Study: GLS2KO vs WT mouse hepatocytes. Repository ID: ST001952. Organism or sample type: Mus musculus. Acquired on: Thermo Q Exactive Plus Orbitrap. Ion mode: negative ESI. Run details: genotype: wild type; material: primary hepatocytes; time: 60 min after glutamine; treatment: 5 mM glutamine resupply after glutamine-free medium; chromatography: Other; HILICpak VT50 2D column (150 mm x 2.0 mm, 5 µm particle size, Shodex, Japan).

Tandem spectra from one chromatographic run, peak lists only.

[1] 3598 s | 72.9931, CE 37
- 54.5799 100
- 71.3483 94

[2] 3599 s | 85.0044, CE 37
- 53.2883 5
- 55.0570 4
- 67.6131 6
- 72.5213 5
- 85.0044 100

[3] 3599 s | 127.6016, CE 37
- 56.4331 85
- 70.6012 96
- 77.0315 93
- 93.4382 85
- 110.2127 100

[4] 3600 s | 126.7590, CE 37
- 126.9051 100

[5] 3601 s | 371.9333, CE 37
- 126.9052 100

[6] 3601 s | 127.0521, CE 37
- 126.9050 100
- 127.0490 1
